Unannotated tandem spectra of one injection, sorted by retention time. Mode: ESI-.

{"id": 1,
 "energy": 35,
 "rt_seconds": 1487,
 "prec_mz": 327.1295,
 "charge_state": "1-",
 "Mz": [281.2053, 282.9422, 249.1272],
 "h": [1.00, 0.04, 0.02]}

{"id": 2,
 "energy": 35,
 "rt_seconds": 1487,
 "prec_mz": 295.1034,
 "Mz": [251.1511, 179.0050, 225.0579, 237.0867, 249.0745, 133.1015, 114.9921, 277.1814, 143.0576, 161.0453, 118.9830, 86.9481, 174.9744, 101.0287, 232.7347, 163.2074, 116.9661, 99.1223],
 "h": [1.00, 0.31, 0.23, 0.20, 0.11, 0.06, 0.06, 0.05, 0.05, 0.05, 0.04, 0.03, 0.03, 0.02, 0.02, 0.02, 0.02, 0.01]}

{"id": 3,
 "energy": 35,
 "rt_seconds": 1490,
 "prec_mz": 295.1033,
 "Mz": [179.0562, 251.0938, 224.9421, 237.1374, 180.9913, 277.1194, 133.0500, 119.0913, 113.0489, 233.1985, 160.8814, 249.2264, 89.0420, 159.1368, 114.8957, 142.9420, 180.0593, 100.9964],
 "h": [1.00, 0.95, 0.46, 0.22, 0.20, 0.10, 0.09, 0.07, 0.06, 0.06, 0.05, 0.04, 0.04, 0.04, 0.03, 0.03, 0.03, 0.02]}

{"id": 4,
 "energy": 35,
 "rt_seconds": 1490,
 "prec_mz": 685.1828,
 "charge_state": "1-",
 "Mz": [668.2060, 667.1388, 521.1971, 540.1806, 522.1948, 581.0529, 582.2323, 320.8446, 539.1996, 626.3431, 362.9752, 345.0791, 557.2056, 625.4263, 249.0344, 217.0616, 377.2387, 642.6689],
 "h": [1.00, 0.44, 0.14, 0.12, 0.10, 0.09, 0.07, 0.07, 0.06, 0.06, 0.05, 0.04, 0.04, 0.03, 0.03, 0.02, 0.02, 0.02]}

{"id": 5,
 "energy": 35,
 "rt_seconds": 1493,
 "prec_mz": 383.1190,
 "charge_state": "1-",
 "Mz": [341.2050, 323.1802, 221.1092, 337.3132, 365.0685, 251.2652, 339.0329, 309.2712, 160.8356, 179.1329, 131.0193, 322.1161, 353.4180, 315.0670, 366.1916],
 "h": [1.00, 0.26, 0.09, 0.07, 0.04, 0.03, 0.03, 0.02, 0.02, 0.02, 0.01, 0.01, 0.01, 0.01, 0.01]}

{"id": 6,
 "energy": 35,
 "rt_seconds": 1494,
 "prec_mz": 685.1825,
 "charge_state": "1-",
 "Mz": [668.3052, 667.2346, 540.3192, 521.2601, 522.2651, 344.7841, 581.2962, 582.1603, 303.0790, 626.2090, 322.0776, 320.9789, 308.6656, 363.1234, 451.8319, 284.9568, 364.2880, 556.0969],
 "h": [1.00, 0.82, 0.28, 0.18, 0.13, 0.11, 0.09, 0.08, 0.07, 0.06, 0.06, 0.06, 0.05, 0.05, 0.05, 0.05, 0.05, 0.03]}

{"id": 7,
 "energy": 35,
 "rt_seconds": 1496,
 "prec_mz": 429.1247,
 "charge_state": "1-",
 "Mz": [383.1471, 297.1681, 385.6844, 311.0595, 299.2669, 341.1495],
 "h": [1.00, 0.01, 0.01, 0.01, 0.01, 0.01]}

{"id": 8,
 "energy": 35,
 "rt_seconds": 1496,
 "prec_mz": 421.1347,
 "Mz": [375.0658, 179.0697, 323.2806, 383.2990, 334.2108, 333.0583, 159.9699, 303.3152, 331.1855, 402.8703, 341.0051, 372.7288, 217.2151, 357.0725, 308.8943, 127.8741, 376.9391, 256.1654],
 "h": [1.00, 0.15, 0.11, 0.07, 0.07, 0.04, 0.04, 0.04, 0.03, 0.03, 0.03, 0.03, 0.03, 0.03, 0.02, 0.02, 0.02, 0.02]}

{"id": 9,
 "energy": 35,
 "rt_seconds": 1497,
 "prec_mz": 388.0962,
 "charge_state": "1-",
 "Mz": [226.1079, 225.1000, 370.1851, 154.1380, 328.2576, 153.0442, 268.1756, 267.1705, 326.1778, 342.1147, 197.1651, 198.1424, 240.1451, 139.0038, 343.3326, 123.1190, 208.1977, 256.9084],
 "h": [1.00, 0.99, 0.87, 0.85, 0.76, 0.71, 0.55, 0.48, 0.45, 0.40, 0.38, 0.28, 0.12, 0.10, 0.10, 0.09, 0.07, 0.07]}

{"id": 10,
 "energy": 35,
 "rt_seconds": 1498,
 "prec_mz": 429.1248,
 "Mz": [383.0752, 384.9949, 311.1185, 383.6911, 342.2294, 297.0843, 343.2768],
 "h": [1.00, 0.02, 0.02, 0.01, 0.01, 0.01, 0.01]}

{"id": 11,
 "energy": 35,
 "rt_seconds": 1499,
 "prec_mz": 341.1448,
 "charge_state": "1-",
 "Mz": [295.2293, 323.2241, 179.0146, 206.9671, 297.2639, 208.0608],
 "h": [1.00, 0.07, 0.04, 0.02, 0.01, 0.01]}

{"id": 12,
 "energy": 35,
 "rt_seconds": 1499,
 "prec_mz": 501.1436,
 "Mz": [383.1924, 465.2372, 233.0978, 395.1393, 483.2436, 175.1015, 441.3253, 455.1855, 457.1977, 420.8001, 481.3834, 355.1241, 353.2826, 403.1180, 221.2219, 401.2920, 309.2246, 453.1341],
 "h": [1.00, 0.33, 0.23, 0.23, 0.22, 0.19, 0.17, 0.16, 0.11, 0.08, 0.07, 0.06, 0.06, 0.06, 0.05, 0.05, 0.04, 0.04]}

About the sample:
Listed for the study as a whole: Petroselinum crispum, blank sample
Acquired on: LTQ-FT (Thermo Fisher Scientific)
Sample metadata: treatment: greenhouse grown, 34S labeled; tissue: shoot; organism: Petroselinum crispum; cultivar: Paramount
Study: LC-MS analysis of parsley
